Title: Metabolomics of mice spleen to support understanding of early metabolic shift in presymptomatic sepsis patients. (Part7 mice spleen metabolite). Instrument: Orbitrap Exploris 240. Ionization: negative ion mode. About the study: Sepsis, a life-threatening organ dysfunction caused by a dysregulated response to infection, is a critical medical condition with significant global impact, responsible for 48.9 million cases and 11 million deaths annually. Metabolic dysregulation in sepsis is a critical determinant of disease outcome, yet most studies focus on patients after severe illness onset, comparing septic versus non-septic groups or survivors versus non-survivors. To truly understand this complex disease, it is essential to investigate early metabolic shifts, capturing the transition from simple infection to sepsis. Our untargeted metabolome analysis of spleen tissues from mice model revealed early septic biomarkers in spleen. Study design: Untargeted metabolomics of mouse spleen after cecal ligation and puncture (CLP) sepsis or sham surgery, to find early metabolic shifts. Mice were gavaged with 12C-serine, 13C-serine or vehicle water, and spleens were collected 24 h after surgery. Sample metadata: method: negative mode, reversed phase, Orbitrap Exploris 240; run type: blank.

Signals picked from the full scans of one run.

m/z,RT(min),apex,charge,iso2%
293.885,4.35,1.7e5,-,-
162.893,4.35,1.1e5,-,-
307.856,4.37,2.4e5,-,-
132.868,4.39,4.4e5,-,-
102.949,4.39,3.4e5,-,-
136.863,4.39,1.3e5,-,-
134.865,4.40,3.4e5,-,-
112.986,4.43,1.0e6,-,-
68.996,4.43,5.7e5,-,-
102.949,4.50,3.2e5,-,-
68.996,4.59,5.0e5,-,-
102.949,4.66,3.2e5,-,-
102.949,4.86,3.1e5,-,-
68.996,4.90,5.5e5,-,-
102.949,4.92,3.1e5,-,-
135.902,4.95,1.7e6,-,-
129.867,4.95,1.5e5,-,-
123.878,4.95,1.1e5,-,-
133.907,4.95,1.1e5,-,-
205.840,4.96,6.6e5,1,104
163.847,4.96,2.6e5,-,-
161.850,4.96,2.5e5,-,-
209.834,4.96,2.3e5,-,-
197.808,4.96,1.2e5,-,-
195.811,4.96,1.1e5,-,-
221.842,4.97,1.9e5,-,-
102.949,5.07,3.2e5,-,-
146.939,5.13,1.1e6,-,-
102.949,5.13,3.5e5,-,-
338.859,5.13,1.1e5,-,-
219.845,5.18,2.7e5,-,-
102.949,5.19,3.0e5,-,-
135.902,5.20,1.7e6,-,-
125.873,5.25,1.5e6,-,-
133.907,5.25,1.1e5,-,-
102.949,5.28,3.3e5,-,-
213.915,5.30,1.2e5,-,-
68.996,5.31,5.6e5,-,-
239.903,5.32,1.9e5,-,-
112.986,5.39,1.0e6,-,-
326.830,5.39,1.9e5,-,-
211.918,5.47,3.6e5,-,-
201.889,5.49,1.4e5,-,-
229.874,5.50,2.9e5,-,-
167.928,5.50,1.8e5,-,-
102.949,5.52,3.7e5,-,-
638.916,5.52,1.6e5,1,-
431.037,5.52,1.4e5,-,-
444.168,5.53,6.8e6,1,6
490.174,5.53,4.2e6,1,-
317.044,5.53,3.1e6,-,-
112.986,5.53,2.4e6,1,-
172.122,5.53,2.1e6,1,-
617.298,5.53,2.0e6,-,-
231.932,5.53,1.5e6,-,-
318.052,5.53,1.4e6,1,6
68.996,5.53,1.4e6,-,-
308.024,5.53,1.2e6,1,31
187.942,5.53,1.2e6,-,-
558.161,5.53,9.4e5,1,-
434.139,5.53,7.5e5,-,-
273.055,5.53,6.7e5,-,-
475.983,5.53,5.9e5,1,-
400.178,5.53,5.5e5,-,-
202.079,5.53,4.9e5,1,-
435.146,5.53,4.7e5,-,-
461.220,5.53,4.5e5,-,-
442.173,5.53,4.4e5,-,-
512.156,5.53,4.3e5,-,-
299.992,5.53,3.7e5,-,-
363.050,5.53,3.4e5,1,-
513.162,5.53,2.7e5,-,-
326.060,5.53,2.5e5,-,-
263.026,5.53,2.4e5,-,-
436.135,5.53,2.1e5,-,-
315.049,5.53,2.1e5,-,-
309.013,5.53,2.0e5,-,-
386.040,5.53,1.8e5,1,-
359.055,5.53,1.8e5,-,-
463.983,5.53,1.8e5,-,-
232.931,5.53,1.5e5,-,-
480.145,5.53,1.5e5,-,-
331.030,5.53,1.5e5,-,-
591.107,5.53,1.3e5,-,-
335.042,5.53,1.2e5,-,-
548.133,5.53,1.2e5,-,-
154.089,5.53,1.1e5,-,-
262.018,5.53,1.1e5,-,-
288.091,5.53,1.1e5,-,-
325.014,5.53,1.1e5,-,-
188.941,5.53,1.1e5,-,-
443.162,5.54,7.8e5,-,-
297.995,5.54,5.4e5,-,-
489.167,5.54,4.4e5,-,-
321.001,5.54,2.0e5,-,-
376.011,5.54,1.9e5,-,-
557.155,5.54,1.2e5,-,-
171.116,5.54,1.2e5,-,-
307.016,5.55,6.6e5,-,-
385.032,5.55,2.9e5,-,-
296.987,5.55,2.5e5,-,-
316.038,5.55,1.6e5,-,-
298.984,5.55,1.5e5,-,-
330.022,5.55,1.3e5,-,-
162.839,5.56,6.0e5,-,-
160.842,5.56,5.9e5,-,-
126.881,5.56,3.6e5,-,-
128.878,5.56,2.2e5,-,-
187.861,5.56,2.0e5,-,-
164.836,5.56,1.8e5,-,-
153.900,5.56,1.5e5,-,-
189.858,5.56,1.3e5,-,-
256.955,5.56,1.2e5,-,-
185.845,5.56,1.1e5,-,-
229.874,5.59,2.9e5,-,-
215.869,5.61,1.8e6,-,-
125.873,5.61,1.6e6,1,66
217.866,5.61,1.1e6,-,-
207.837,5.61,7.3e5,-,-
205.840,5.61,6.6e5,-,-
100.934,5.61,5.0e5,-,-
197.902,5.61,3.0e5,-,-
219.863,5.61,2.0e5,-,-
129.867,5.61,1.6e5,-,-
187.873,5.61,1.4e5,-,-
197.808,5.61,1.4e5,-,-
223.902,5.61,1.3e5,-,-
123.878,5.61,1.1e5,-,-
195.811,5.61,1.1e5,-,-
231.871,5.64,1.1e5,-,-
213.873,5.67,1.2e5,-,-
102.949,5.70,3.4e5,-,-
163.847,5.73,2.6e5,-,-
209.834,5.73,2.3e5,-,-
161.850,5.76,2.7e5,-,-
656.715,5.79,1.2e5,-,-
102.949,5.85,3.4e5,-,-
135.902,5.86,1.7e6,-,-
133.907,5.98,1.1e5,-,-
102.949,6.05,3.4e5,-,-
219.845,6.12,2.8e5,-,-
221.842,6.14,1.9e5,-,-
168.836,6.19,1.2e5,-,-
89.024,6.20,2.9e5,-,-
170.871,6.22,3.2e5,-,-
102.949,6.24,3.1e5,-,-
170.833,6.24,1.7e5,-,-
293.884,6.30,1.2e5,-,-
301.914,6.31,1.7e5,-,-
311.943,6.31,1.5e5,-,-
135.902,6.45,1.6e6,-,-
102.949,6.46,2.9e5,-,-
172.868,6.47,2.3e5,-,-
126.881,6.51,3.1e5,-,-
102.949,6.53,3.1e5,-,-
133.907,6.57,1.1e5,-,-
125.873,6.62,1.6e6,-,-
100.934,6.62,6.3e5,-,-
228.846,6.62,1.8e5,-,-
233.861,6.62,1.4e5,-,-
230.843,6.62,1.1e5,-,-
102.949,6.66,2.6e5,-,-
279.905,6.70,1.2e5,-,-
102.949,6.77,2.9e5,-,-
125.873,6.79,1.2e6,-,-
125.873,6.85,1.3e6,-,-
186.114,6.85,3.4e5,-,-
126.881,6.87,3.1e5,-,-
183.848,6.87,3.0e5,-,-
125.873,6.88,1.1e6,-,-
102.949,6.89,3.0e5,-,-
289.141,6.90,1.1e5,-,-
112.986,6.92,2.1e6,-,-
185.845,6.92,2.1e5,-,-
125.873,6.94,1.2e6,-,-
235.858,6.94,1.1e5,-,-
173.082,7.02,2.8e5,-,-
244.985,7.03,2.3e5,-,-
180.989,7.03,1.2e5,-,-
125.873,7.05,1.0e6,-,-
102.949,7.08,3.2e5,-,-
112.986,7.09,2.4e6,-,-
149.887,7.15,1.9e5,-,-
125.873,7.18,1.0e6,-,-
239.093,7.19,1.1e5,-,-
102.949,7.23,2.8e5,-,-
138.020,7.24,8.8e5,1,-
298.943,7.24,5.2e5,-,-
183.005,7.25,1.1e5,-,-
309.963,7.27,1.9e5,-,-
299.934,7.27,1.2e5,-,-
187.098,7.28,1.8e6,1,-
339.956,7.29,1.6e5,-,-
171.103,7.33,3.8e5,-,-
338.023,7.33,2.1e5,-,-
348.051,7.33,2.1e5,-,-
197.963,7.34,1.3e5,-,-
412.207,7.38,1.4e6,1,-
344.219,7.38,4.2e5,1,-
253.192,7.38,1.8e5,-,-
361.209,7.39,7.5e5,1,-
334.190,7.39,2.8e5,1,29
298.214,7.39,2.5e5,-,-
236.096,7.39,1.9e5,-,-
385.961,7.40,2.0e5,-,-
223.028,7.40,1.0e5,-,-
287.198,7.41,1.2e5,-,-
309.101,7.44,2.8e5,-,-
102.949,7.46,3.2e5,-,-
299.026,7.46,1.1e5,-,-
165.979,7.49,1.5e5,-,-
201.113,7.50,2.7e5,-,-
228.160,7.56,1.9e5,-,-
250.976,7.59,2.6e5,-,-
134.987,7.59,1.6e5,-,-
309.102,7.64,2.2e5,-,-
299.198,7.68,1.7e5,-,-
215.129,7.69,2.5e5,-,-
431.229,7.69,1.0e5,-,-
242.176,7.72,1.6e6,1,-
387.099,7.72,2.3e5,-,-
199.134,7.72,1.2e5,-,-
413.975,7.73,3.0e5,1,-
281.027,7.74,1.4e5,-,-
68.996,7.76,1.5e6,-,-
316.948,7.80,1.1e5,-,-
383.982,7.83,1.2e6,1,10
373.953,7.83,5.0e5,1,45
396.959,7.83,1.2e5,-,-
608.809,7.83,1.1e5,-,-
119.908,7.85,2.0e5,-,-
125.873,7.91,1.2e6,-,-
315.182,7.91,1.1e5,-,-
418.041,7.96,9.9e5,1,61
461.088,7.96,1.6e5,-,-
424.119,7.96,1.5e5,-,-
429.151,7.96,1.4e5,-,-
506.086,7.96,1.2e5,-,-
293.176,7.97,7.8e6,1,2
112.986,7.97,3.5e6,-,-
428.070,7.97,2.1e6,1,29
438.098,7.97,1.8e6,1,-
236.105,7.97,6.8e5,-,-
407.169,7.97,6.6e5,-,-
451.076,7.97,4.0e5,1,-
221.155,7.97,3.7e5,-,-
640.271,7.97,3.6e5,-,-
441.047,7.97,3.5e5,1,34
361.163,7.97,3.2e5,-,-
393.101,7.97,2.1e5,1,-
409.145,7.97,1.3e5,-,-
426.074,7.97,1.3e5,-,-
436.103,7.97,1.2e5,-,-
539.031,7.97,1.2e5,-,-
414.091,7.97,1.1e5,-,-
422.034,7.97,1.1e5,-,-
207.139,8.01,9.1e5,1,-
100.934,8.02,2.1e6,-,-
239.129,8.02,2.8e5,-,-
142.914,8.02,2.6e5,-,-
331.249,8.03,2.6e5,-,-
243.160,8.05,1.8e5,-,-
223.900,8.06,1.0e5,-,-
390.044,8.11,3.5e5,-,-
380.015,8.11,3.2e5,-,-
334.010,8.11,1.6e5,-,-
344.038,8.11,1.5e5,-,-
362.049,8.12,1.3e5,-,-
620.764,8.13,1.1e5,-,-
135.902,8.18,2.2e6,-,-
125.873,8.18,1.3e6,-,-
205.840,8.18,3.1e5,-,-
289.934,8.18,2.4e5,-,-
119.908,8.18,2.0e5,-,-
252.916,8.18,1.8e5,-,-
228.846,8.18,1.7e5,-,-
133.907,8.18,1.7e5,-,-
129.867,8.18,1.6e5,-,-
186.904,8.18,1.3e5,-,-
214.867,8.18,1.2e5,-,-
230.843,8.18,1.1e5,-,-
207.837,8.19,3.0e5,-,-
157.899,8.19,2.3e5,-,-
219.863,8.19,1.7e5,-,-
194.082,8.24,3.3e5,-,-
163.847,8.26,1.3e5,-,-
447.972,8.27,4.1e5,1,42
458.001,8.28,1.0e6,1,15
394.890,8.28,4.4e5,-,-
68.996,8.31,1.2e6,-,-
135.902,8.36,2.3e6,-,-
225.897,8.36,2.3e6,-,-
215.869,8.36,1.4e6,-,-
211.918,8.36,1.3e6,1,33
127.870,8.36,8.7e5,-,-
137.899,8.36,7.2e5,-,-
167.928,8.36,7.0e5,-,-
234.924,8.36,4.8e5,-,-
203.886,8.36,2.6e5,-,-
279.905,8.36,2.1e5,-,-
158.908,8.36,2.0e5,-,-
240.872,8.36,1.4e5,-,-
91.912,8.36,1.4e5,-,-
227.894,8.37,7.1e5,-,-
169.925,8.37,2.3e5,-,-
123.902,8.37,2.3e5,-,-
161.850,8.37,1.1e5,-,-
248.904,8.38,3.1e5,-,-
223.901,8.39,1.2e5,-,-
343.260,8.41,2.8e5,1,-
328.213,8.43,1.5e5,-,-
148.879,8.47,3.9e5,-,-
239.067,8.48,4.1e5,1,-
265.148,8.51,3.8e6,1,4
333.136,8.51,2.0e5,-,-
68.996,8.52,1.2e6,-,-
243.890,8.52,2.0e5,-,-
350.125,8.52,1.6e5,-,-
125.873,8.56,1.3e6,-,-
297.153,8.57,2.1e6,1,5
159.897,8.57,1.3e5,-,-
365.140,8.58,1.7e5,-,-
224.896,8.61,5.3e5,-,-
150.877,8.62,1.4e5,-,-
226.892,8.64,1.9e5,-,-
201.889,8.65,4.2e5,-,-
135.902,8.69,2.2e6,1,-
125.873,8.69,1.4e6,-,-
238.875,8.69,3.4e5,-,-
313.239,8.69,2.3e5,-,-
217.866,8.70,9.0e5,-,-
458.161,8.70,1.2e5,-,-
303.913,8.71,1.3e5,-,-
238.937,8.75,1.2e5,-,-
219.951,8.75,1.0e5,-,-
569.206,8.80,2.0e5,1,-
761.199,8.80,1.2e5,-,-
411.305,8.81,1.2e7,1,4
457.311,8.81,1.1e7,1,5
556.228,8.81,2.0e6,1,11
479.293,8.81,1.4e6,1,9
525.299,8.81,1.0e6,1,-
546.199,8.81,9.6e5,1,36
823.618,8.81,7.2e5,1,15
299.919,8.81,6.5e5,1,-
511.230,8.81,5.5e5,1,-
547.281,8.81,4.7e5,1,-
536.171,8.81,4.0e5,1,52
625.223,8.81,3.8e5,1,35
447.282,8.81,3.6e5,1,26
474.302,8.81,3.3e5,1,-
657.162,8.81,2.9e5,1,27
845.600,8.81,2.9e5,1,-
876.530,8.81,2.5e5,1,-
693.211,8.81,2.3e5,1,21
552.234,8.81,2.2e5,1,57
421.227,8.81,2.1e5,1,-
579.218,8.81,2.0e5,1,-
559.237,8.81,2.0e5,-,-
559.177,8.81,1.9e5,1,40
540.234,8.81,1.9e5,1,-
615.268,8.81,1.9e5,1,-
912.508,8.81,1.8e5,-,-
403.953,8.81,1.8e5,1,-
541.264,8.81,1.7e5,-,-
470.289,8.81,1.6e5,-,-
255.929,8.81,1.6e5,-,-
725.148,8.81,1.5e5,-,-
527.275,8.81,1.5e5,-,-
620.222,8.81,1.2e5,-,-
390.907,8.81,1.1e5,1,-
692.204,8.81,1.1e5,-,-
112.986,8.82,4.5e6,-,-
68.996,8.82,2.1e6,-,-
102.949,8.82,4.0e5,-,-
624.216,8.82,1.8e5,-,-
395.904,8.82,1.2e5,-,-
609.251,8.82,1.2e5,-,-
410.299,8.82,1.1e5,-,-
436.132,8.84,2.3e5,1,27
446.161,8.84,1.9e5,-,-
309.174,8.86,2.4e6,1,1
394.152,8.86,1.1e5,-,-
125.873,8.93,1.4e6,-,-
223.901,8.93,1.1e5,-,-
532.020,8.94,7.9e5,1,24
521.991,8.94,3.0e5,1,54
311.169,8.96,4.2e6,1,4
379.156,8.96,2.9e5,1,-
457.099,8.97,1.3e5,-,-
447.144,8.97,1.2e5,-,-
408.101,9.06,2.3e5,1,-
418.130,9.06,1.3e5,-,-
398.072,9.06,1.2e5,-,-
353.200,9.07,2.0e6,1,4
68.996,9.07,1.3e6,-,-
393.249,9.07,3.7e5,1,-
436.132,9.08,8.1e5,1,31
446.161,9.08,7.4e5,1,-
472.109,9.08,5.5e5,1,60
